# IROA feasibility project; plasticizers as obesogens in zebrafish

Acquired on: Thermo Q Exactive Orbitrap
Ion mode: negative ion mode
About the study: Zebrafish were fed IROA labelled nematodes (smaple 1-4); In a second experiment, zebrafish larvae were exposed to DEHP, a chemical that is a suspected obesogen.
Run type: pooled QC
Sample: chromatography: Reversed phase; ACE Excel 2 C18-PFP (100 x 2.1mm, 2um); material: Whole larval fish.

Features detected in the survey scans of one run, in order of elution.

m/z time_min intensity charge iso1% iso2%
74.024 0.71 4.2e5 - - -
334.125 0.71 3.0e5 - - -
190.038 0.71 1.4e5 - - -
406.683 0.71 1.4e5 - - -
155.059 0.71 1.2e5 - - -
300.820 0.71 1.0e5 - - -
388.710 0.71 3.2e5 - - -
214.019 0.71 3.1e5 - - -
138.875 0.71 3.1e5 - - -
119.947 0.71 2.9e5 - - -
382.721 0.71 2.5e5 - - -
284.845 0.71 2.3e5 - - -
286.842 0.71 1.9e5 - - -
434.853 0.71 1.7e5 - - -
211.002 0.71 1.7e5 - - -
315.854 0.71 1.4e5 - - -
141.019 0.71 1.0e5 - - -
568.743 0.71 1.0e5 - - -
271.977 0.71 8.5e4 - - -
176.010 0.71 4.2e5 - - -
170.855 0.71 3.9e5 - - -
160.842 0.71 3.8e5 - - -
162.839 0.71 3.5e5 - - -
357.839 0.71 3.3e5 - - -
436.850 0.71 2.9e5 - - -
355.841 0.71 2.8e5 - - -
336.909 0.71 2.7e5 - - -
373.812 0.71 2.5e5 - - -
438.849 0.71 2.4e5 - - -
136.877 0.71 2.3e5 - - -
415.797 0.71 2.1e5 - - -
452.825 0.71 2.1e5 - - -
510.784 0.71 1.9e5 - - -
189.004 0.71 1.8e5 - - -
178.007 0.71 1.8e5 - - -
494.812 0.71 1.6e5 - - -
371.815 0.71 1.5e5 - - -
359.835 0.71 1.4e5 - - -
431.772 0.71 1.4e5 - - -
491.727 0.71 1.4e5 - - -
454.824 0.71 1.3e5 - - -
413.799 0.71 1.3e5 - - -
512.782 0.71 1.2e5 - - -
313.857 0.71 1.2e5 - - -
346.924 0.71 1.2e5 - - -
184.832 0.71 1.1e5 - - -
429.774 0.71 1.0e5 - - -
264.861 0.71 9.0e4 - - -
378.892 0.72 2.9e5 - - -
334.912 0.72 2.4e5 - - -
215.360 0.72 2.4e5 - - -
229.012 0.72 2.2e5 - - -
394.866 0.72 2.2e5 - - -
204.905 0.72 2.2e5 - - -
173.009 0.72 2.2e5 - - -
376.896 0.72 2.1e5 - - -
218.994 0.72 2.1e5 - - -
115.004 0.72 2.0e5 - - -
79.956 0.72 1.8e5 - - -
322.931 0.72 1.7e5 - - -
292.058 0.72 1.6e5 - - -
264.973 0.72 1.6e5 - - -
380.889 0.72 1.4e5 - - -
301.876 0.72 1.4e5 - - -
230.039 0.72 1.3e5 - - -
375.809 0.72 1.2e5 - - -
450.830 0.72 1.2e5 - - -
206.902 0.72 1.1e5 - - -
208.984 0.72 1.1e5 - - -
255.898 0.72 9.5e4 - - -
338.906 0.72 6.2e4 - - -
340.959 0.72 5.3e4 - - -
173.104 0.72 2.6e5 - - -
231.027 0.72 2.1e5 - - -
278.949 0.72 1.8e5 - - -
157.014 0.72 1.6e5 - - -
350.016 0.72 1.5e5 - - -
199.937 0.72 1.4e5 - - -
338.962 0.72 1.4e5 - - -
257.895 0.72 1.3e5 - - -
288.966 0.72 1.2e5 - - -
189.989 0.72 1.1e5 - - -
328.964 0.72 6.5e4 - - -
154.918 0.72 6.3e4 - - -
191.986 0.72 5.0e4 - - -
183.036 0.72 3.5e5 - - -
197.939 0.72 3.5e5 - - -
148.944 0.72 2.7e5 - - -
283.001 0.72 2.2e5 - - -
209.081 0.72 2.0e5 - - -
155.011 0.72 1.7e5 - - -
235.985 0.72 1.4e5 - - -
219.015 0.72 1.0e5 - - -
211.079 0.72 5.3e4 - - -
304.070 0.73 3.3e5 - - -
166.027 0.73 7.0e4 - - -
249.021 0.73 6.2e4 - - -
87.008 0.73 3.6e5 - - -
150.023 0.73 3.2e5 - - -
176.033 0.73 3.1e5 - - -
